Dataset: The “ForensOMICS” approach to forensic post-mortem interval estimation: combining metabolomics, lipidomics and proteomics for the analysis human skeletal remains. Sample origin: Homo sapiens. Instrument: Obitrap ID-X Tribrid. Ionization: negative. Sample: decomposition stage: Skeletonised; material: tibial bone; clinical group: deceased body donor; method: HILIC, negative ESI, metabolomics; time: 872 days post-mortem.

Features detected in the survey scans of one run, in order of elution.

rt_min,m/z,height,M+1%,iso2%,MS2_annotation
2.47,867.616,3.1e5,-,-,
2.47,634.332,3.0e5,30,-,C28H54NNaO11P-
2.51,809.575,4.7e5,57,-,
2.51,697.484,3.2e5,-,-,
2.54,485.347,5.3e5,31,6,C27H49O7-
2.54,524.334,4.1e5,31,-,
2.56,511.362,8.8e5,35,10,
2.56,439.341,7.4e5,26,6,C26H47O5-
2.58,416.372,5.5e6,26,4,
2.59,499.362,3.4e6,31,6,C28H51O7-
2.59,709.487,5.4e5,46,-,
2.59,554.344,4.5e5,-,-,
2.59,725.482,4.4e5,60,-,
2.61,581.138,3.1e5,53,33,
2.61,436.281,3.0e5,24,-,C21H43NO6P-
2.63,525.378,5.2e6,32,6,C30H53O7-
2.63,526.349,1.8e6,31,5,C25H53NO8P-
2.63,463.341,4.9e5,33,-,C28H47O5-
2.66,552.365,1.6e6,30,6,
2.69,641.461,6.2e5,36,11,
2.73,667.476,5.7e5,42,-,
2.73,697.487,2.8e5,52,-,
2.81,568.360,1.6e7,30,6,
2.81,639.445,5.7e5,52,-,
2.81,704.334,5.3e5,29,10,
2.81,465.302,4.8e5,30,-,
2.81,797.575,4.3e5,-,-,
2.81,616.350,3.2e5,42,-,
2.82,636.347,1.0e6,30,6,
2.82,823.591,6.2e5,56,-,
2.82,665.461,5.3e5,40,-,
2.82,379.267,4.1e5,-,-,
2.82,833.575,3.0e5,54,-,
2.82,409.330,2.9e5,30,-,C25H45O4-
2.82,659.471,6.0e5,41,12,
2.83,355.157,9.5e5,24,-,
2.83,827.585,6.0e5,56,-,
2.83,594.375,3.1e5,38,-,
2.86,811.591,3.1e6,53,14,
2.86,821.575,2.9e5,-,-,
2.87,480.308,8.6e5,26,-,
2.87,367.242,7.9e5,20,36,
2.87,727.497,7.3e5,60,-,
2.87,658.397,5.1e5,-,-,
2.87,825.570,4.1e5,65,-,
2.87,699.464,3.7e5,-,-,
2.88,837.606,3.8e6,54,13,
2.88,685.487,1.7e6,39,11,
2.88,653.461,1.6e6,39,11,
2.88,809.575,9.9e5,49,-,
2.88,835.590,8.5e5,54,-,
2.88,853.601,6.9e5,44,22,
2.88,711.502,6.7e5,46,-,
2.88,675.459,5.0e5,48,34,
2.88,702.479,4.8e5,41,-,
2.88,851.585,4.7e5,50,-,
2.88,683.471,4.5e5,43,-,
2.88,701.478,3.8e5,-,-,
2.88,627.409,2.9e5,41,21,C34H59O10-
2.89,563.502,3.5e5,40,-,
2.89,613.521,3.3e5,44,15,
2.90,381.172,9.9e5,27,-,
2.93,679.476,1.1e6,45,16,
2.93,370.294,3.9e5,-,-,
2.99,655.157,5.6e5,56,37,
3.05,527.393,5.7e5,31,8,C30H55O7-
3.10,554.380,5.2e5,29,8,
3.10,791.565,3.8e5,49,-,
3.31,795.595,4.3e5,47,10,
3.31,807.596,4.0e5,49,-,
3.37,704.493,1.4e6,-,-,
3.37,394.261,3.7e5,-,-,
3.38,515.349,4.1e6,32,30,
3.38,687.502,3.7e6,39,9,C38H71O10-
3.38,542.368,2.3e6,32,7,
3.38,383.188,1.8e6,27,4,
3.38,525.378,1.6e6,35,6,C30H53O7-
3.38,677.474,1.1e6,37,35,
3.38,367.242,6.9e5,23,48,
3.38,729.512,5.5e5,-,-,
3.38,701.478,5.2e5,-,-,
3.38,567.533,3.7e5,49,-,C36H71O4-
3.38,419.351,3.0e5,29,-,
3.38,615.536,2.7e5,44,-,
3.39,479.372,9.8e6,30,6,C29H51O5-
3.39,685.487,6.7e5,43,-,
3.39,727.497,5.0e5,-,-,
3.39,712.505,4.6e5,-,-,
3.39,379.267,3.7e5,22,-,
3.39,840.625,3.0e5,26,-,
3.42,839.621,5.0e5,-,-,
3.43,703.490,1.5e6,-,-,
3.43,705.492,7.3e5,37,-,
3.43,702.479,4.5e5,-,-,
3.43,675.458,3.0e5,-,-,
3.44,713.518,4.1e6,44,11,
3.44,730.509,1.5e6,43,10,
3.44,711.503,8.0e5,-,-,
3.44,849.606,5.6e5,51,-,
3.45,728.496,4.7e5,-,-,
3.45,639.355,3.6e5,49,-,
3.45,845.610,3.0e5,61,-,
3.48,827.495,3.2e5,53,17,
3.49,833.612,5.7e5,58,-,
3.49,875.622,3.9e5,47,-,
3.50,729.176,6.2e5,61,49,
3.58,427.232,4.0e6,31,6,
3.58,417.203,4.9e5,29,37,
3.60,859.627,3.3e5,52,-,
3.66,793.580,9.0e5,47,-,
3.66,791.565,6.8e5,49,-,C46H79O10-
3.66,817.581,6.5e5,45,-,
3.66,809.612,4.4e5,51,-,
3.66,747.539,3.1e5,46,-,
3.69,961.601,3.2e5,69,25,
3.70,819.596,9.7e5,54,-,
3.70,667.477,3.8e5,-,-,
3.72,821.611,6.9e5,48,-,
3.80,847.627,4.0e5,50,-,
3.81,999.731,3.6e5,60,22,
3.81,693.492,3.4e5,43,-,
3.82,851.622,4.8e5,-,-,
3.82,451.341,2.8e5,29,-,
3.87,1025.746,4.2e5,65,22,
3.89,823.626,2.8e5,50,-,
3.93,835.627,4.7e5,53,-,C49H87O10-
4.03,767.565,4.7e5,55,15,C44H79O10-
4.16,749.554,4.4e5,49,-,
4.18,715.534,3.9e5,43,13,
4.24,803.194,5.5e5,81,61,
4.25,751.570,7.0e5,53,14,C44H79O9-
4.25,1151.701,6.1e5,63,22,
4.25,641.461,2.9e5,42,-,
4.33,777.586,1.8e6,-,-,
4.33,793.581,1.2e6,51,-,C46H81O10-
4.33,1019.699,3.0e5,76,-,
4.36,778.589,9.6e5,-,-,
4.39,819.596,1.4e6,53,-,C48H83O10-
4.40,667.477,8.1e5,-,-,
4.43,668.480,3.9e5,-,-,
4.43,684.467,3.2e5,-,-,
4.46,651.482,3.5e5,45,-,
4.47,803.601,1.4e6,51,-,
4.48,669.492,6.4e5,42,-,
4.49,775.570,6.2e5,52,-,
4.53,693.492,1.0e6,45,-,
4.53,710.483,3.2e5,44,-,
4.56,695.507,1.0e6,43,21,
4.58,801.586,5.2e5,63,-,C46H82NaO9-
4.61,765.586,5.1e5,44,13,
4.62,781.580,4.5e5,49,-,
4.62,712.498,2.8e5,-,-,
4.68,677.497,2.8e5,38,-,
4.72,755.565,3.4e5,51,-,
4.77,779.601,2.1e6,50,12,C46H83O9-
4.89,1022.718,3.2e5,-,-,
4.96,795.597,2.2e6,53,14,
4.96,791.601,5.0e5,52,-,
4.96,765.585,4.8e5,49,-,
4.97,643.476,2.9e5,-,-,
5.01,821.612,1.4e6,-,-,C48H85O10-
5.04,822.615,7.4e5,-,-,
5.07,523.362,3.6e5,29,-,
5.12,779.601,3.3e6,50,14,C46H83O9-
5.19,877.212,5.1e5,76,69,
5.20,806.621,1.8e6,29,-,
5.22,805.617,3.4e6,-,-,
5.22,777.586,1.1e6,49,-,
5.23,751.570,2.8e5,47,12,
5.26,993.682,2.7e5,66,-,
5.30,719.532,3.6e6,43,11,SM 32:1;O2; C37H75N2O6P [M+HCOO]-
5.31,787.520,2.8e5,44,12,
5.32,803.602,8.3e5,54,-,
5.36,669.492,1.5e6,46,13,
5.37,686.483,2.8e5,-,-,
5.44,685.479,3.7e5,-,-,
5.44,712.498,3.6e5,42,-,
5.44,651.482,3.1e5,38,-,
5.45,745.548,3.3e6,44,12,C40H78N2O8P-
5.45,695.508,3.0e6,47,-,
5.45,813.534,2.7e5,42,13,C41H79N2NaO10P-
5.49,653.497,5.9e5,45,-,
5.49,789.586,5.6e5,58,-,
5.50,975.673,2.8e5,-,-,
5.54,773.531,4.1e5,47,-,PG 36:2; C42H79O10P [M-H]-
5.59,679.513,1.2e6,46,-,
5.59,1001.689,4.1e5,62,-,
5.61,815.601,3.8e5,-,-,
5.63,677.497,3.8e5,52,-,
5.65,523.362,5.1e5,35,5,
5.65,705.528,3.1e5,54,13,
5.72,721.548,2.9e5,45,-,SM 32:0;O2; C37H77N2O6P [M+HCOO]-
5.74,795.596,3.1e5,49,16,
5.79,572.430,1.0e6,36,9,
5.84,789.586,7.1e5,51,-,
5.88,807.596,4.5e5,-,-,
5.88,805.580,3.1e5,57,-,
5.89,801.535,3.1e5,44,-,
5.90,733.548,3.2e6,42,11,
5.90,885.546,4.7e5,48,14,
5.91,815.601,6.1e5,63,-,
5.93,655.513,5.6e5,41,11,
5.93,855.616,2.7e5,55,-,
6.02,765.586,9.1e5,-,-,
6.04,681.529,8.4e5,40,10,
6.05,766.589,4.4e5,27,-,
6.05,751.571,4.1e5,47,-,
6.08,779.601,1.2e6,50,13,C46H83O9-
6.08,763.561,9.4e5,48,-,
6.08,1023.729,7.2e5,64,-,
6.08,1008.739,5.5e5,-,-,
6.08,833.612,4.5e5,67,-,
6.08,841.616,3.3e5,-,-,
6.08,809.611,2.7e5,50,12,
6.11,1068.665,5.3e5,61,21,C53H98NO20-
6.11,823.627,2.7e5,48,-,
6.12,1007.735,8.4e5,-,-,
6.13,671.508,9.5e5,43,-,
6.16,791.602,1.3e6,49,16,
6.16,777.586,1.2e6,49,-,
6.16,995.699,7.7e5,-,-,
6.16,951.231,5.9e5,-,-,
6.16,952.232,5.8e5,87,52,
6.18,697.524,1.3e6,47,-,
6.23,803.602,9.7e5,53,-,
6.24,996.702,5.3e5,-,-,
6.24,947.679,3.1e5,60,-,
6.24,665.498,4.6e5,46,-,
6.28,807.631,5.8e5,49,9,
6.29,655.513,1.1e6,41,10,
6.31,1021.715,9.7e5,63,-,
6.31,1005.719,7.8e5,-,-,
6.31,691.513,6.5e5,51,-,
6.37,681.529,2.4e6,44,11,
6.37,973.696,3.1e5,54,-,
6.38,906.613,1.2e6,50,17,C47H88NO15-
6.38,781.580,2.9e5,55,-,
6.39,693.528,3.4e5,42,14,
6.40,829.616,5.6e5,53,-,
6.41,805.617,1.4e6,53,-,
6.41,750.526,4.1e5,39,14,C38H76NO8P [M+HCOO]-
6.41,849.606,3.1e5,52,-,
6.44,816.554,1.8e6,-,-,
6.44,707.544,1.4e6,-,-,
6.44,883.537,5.5e5,57,-,
6.44,878.524,2.8e5,-,-,
6.45,687.538,9.9e5,39,10,
6.45,833.612,5.3e5,51,-,
6.45,977.689,4.1e5,-,-,
6.45,799.527,3.3e5,40,14,
6.47,747.563,6.3e7,44,11,
6.47,815.550,3.9e6,-,-,
6.47,708.548,6.8e5,26,-,
6.47,877.520,6.5e5,-,-,
6.47,737.536,6.2e5,39,-,
6.47,817.557,5.0e5,21,-,
6.48,791.601,1.4e6,52,-,
6.48,1003.705,4.5e5,72,-,
6.48,653.498,3.6e5,48,-,
6.48,978.692,2.8e5,-,-,
6.48,719.544,3.8e5,45,17,
6.52,717.529,4.6e5,45,-,
6.53,817.617,2.9e6,55,17,
6.53,776.542,1.4e6,49,14,
6.53,809.612,1.3e6,49,14,
6.53,826.557,5.1e5,61,14,
6.58,679.513,1.7e6,44,-,C40H71O8-
6.60,773.579,1.6e6,43,15,SM 36:2;O2; C41H81N2O6P [M+HCOO]-
6.61,843.633,1.8e6,58,18,
6.61,835.627,1.6e6,52,14,
6.61,983.735,1.0e6,56,20,
6.61,708.548,1.0e6,24,-,
6.61,999.728,8.6e5,58,-,
6.61,1025.745,6.7e5,61,22,
6.61,831.633,4.2e5,70,-,
6.61,764.576,2.8e5,-,-,
6.62,753.549,2.8e5,52,27,
6.64,707.544,2.0e6,-,-,
6.64,705.529,1.9e6,46,-,
6.66,781.581,6.6e5,58,17,
6.67,767.601,3.8e5,49,11,
6.68,1009.751,8.4e5,60,19,
6.69,807.596,6.8e5,55,-,
6.70,793.617,2.7e6,50,13,
6.70,823.627,9.9e5,-,-,
6.73,802.558,5.3e6,47,14,
6.73,870.545,5.1e5,49,15,
6.74,733.560,2.2e6,53,14,
6.74,997.715,9.9e5,64,-,
6.74,791.602,7.7e5,56,-,
6.74,967.740,6.4e5,60,20,
6.74,824.631,5.4e5,-,-,
6.76,554.477,5.0e6,39,8,C33H64NO5-
6.76,544.448,1.3e6,33,33,
6.76,571.467,1.1e6,38,-,
6.76,668.454,5.5e5,55,15,
6.76,622.464,2.9e5,47,-,
6.77,779.602,1.1e6,48,15,
6.78,837.642,7.2e5,54,14,
6.79,949.694,4.6e5,63,-,
6.80,828.573,4.1e5,-,-,
6.81,850.646,4.5e5,14,-,
6.82,817.617,1.9e6,55,-,
6.82,744.561,1.1e6,47,15,C41H78NO10-
6.82,993.756,8.9e5,56,19,
6.83,749.579,7.4e6,46,12,
6.83,817.567,7.4e5,48,8,C41H83N2NaO10P-
6.84,731.545,1.7e6,48,-,
6.84,809.612,6.4e5,56,-,
6.84,873.604,3.2e5,53,-,
6.85,805.618,4.6e6,55,14,
6.85,843.632,1.6e6,56,16,
6.85,849.643,8.2e5,-,-,
6.85,863.657,4.8e5,73,-,
6.87,580.492,5.5e6,39,9,C35H66NO5-
6.87,835.627,1.5e6,52,-,
6.87,570.464,1.2e6,-,-,
6.87,759.575,1.0e6,51,-,
6.87,597.483,1.0e6,39,7,
6.87,693.529,3.2e5,48,28,
6.87,648.480,2.8e5,42,-,C36H67NNaO7-
6.88,694.470,5.0e5,53,-,
6.91,831.633,2.0e6,58,20,
6.92,861.643,8.5e5,53,-,
6.92,767.601,3.7e5,-,-,
6.92,764.541,3.0e5,45,15,
6.92,851.621,2.8e5,65,-,
6.93,1025.249,6.0e5,89,87,
6.96,829.569,3.7e5,53,26,
6.98,761.579,3.2e6,45,16,
6.99,781.615,4.8e5,47,15,
7.00,795.624,4.0e5,19,-,
7.02,949.694,7.1e5,66,-,
7.02,789.586,3.2e5,34,-,
7.04,779.602,1.4e6,49,-,
7.04,777.586,2.8e5,55,-,
7.05,807.632,3.4e6,56,14,
7.05,837.642,7.6e5,55,15,
7.05,667.513,3.9e5,44,14,
7.06,785.591,5.1e5,52,22,
7.10,805.618,3.6e6,51,-,
7.11,873.605,3.4e5,53,-,
7.11,788.542,3.3e5,53,-,
7.12,863.658,7.1e5,55,-,
7.13,833.647,1.8e6,58,7,
7.13,982.723,6.4e5,-,-,
7.13,693.529,1.6e6,45,16,
7.13,367.242,9.3e5,25,34,
7.13,979.704,8.8e5,71,-,
7.13,975.710,8.2e5,58,-,
7.13,1006.723,4.9e5,-,-,
7.13,699.539,3.7e5,48,-,
7.13,925.652,3.6e5,79,60,
7.13,971.691,3.2e5,60,-,
7.14,819.633,4.9e6,52,16,
7.14,831.633,2.5e6,57,-,
7.14,999.729,1.5e6,65,32,
7.14,935.679,1.4e6,68,-,
7.14,953.680,5.9e5,52,-,
7.14,887.619,5.0e5,59,-,
7.14,984.737,4.5e5,-,-,
7.14,973.699,4.3e5,51,-,
7.14,909.663,4.2e5,73,-,
7.14,995.697,4.0e5,71,-,
7.14,1039.761,3.9e5,65,-,
7.14,955.695,3.9e5,54,83,
7.14,899.623,3.1e5,63,-,
7.14,865.637,2.9e5,49,-,
7.14,978.687,2.8e5,-,-,
7.15,707.544,6.0e5,51,16,
7.16,951.667,4.2e5,87,-,
7.16,1065.778,3.1e5,70,-,
7.17,394.261,6.7e5,-,-,
7.17,416.282,3.0e5,26,-,
7.20,733.560,1.0e6,53,-,
7.21,845.648,2.2e6,55,15,
7.24,961.695,2.3e6,60,-,
7.24,919.685,4.3e5,65,-,
7.24,781.616,4.0e5,58,11,
7.25,585.483,7.6e5,37,7,
7.25,682.470,4.3e5,54,17,
7.26,568.492,4.4e6,37,8,C34H66NO5-
7.26,558.464,9.8e5,37,32,
7.26,489.393,3.2e5,38,-,
7.27,693.529,1.5e6,47,-,
7.28,777.586,2.9e5,50,-,
7.30,807.632,2.8e6,54,12,
7.30,598.503,9.0e5,38,10,
7.30,779.601,4.9e5,54,-,
7.30,588.474,3.8e5,37,28,
7.31,607.456,4.6e5,39,10,
7.32,695.543,5.4e5,45,14,
7.32,809.611,3.4e5,51,-,
7.33,833.648,2.0e6,60,13,
7.34,719.544,1.3e6,48,-,
7.35,788.578,6.0e5,55,-,
7.35,681.529,3.5e5,42,-,
7.36,835.625,3.8e5,49,-,
7.37,987.710,1.7e6,59,-,
7.38,709.559,1.7e6,43,12,
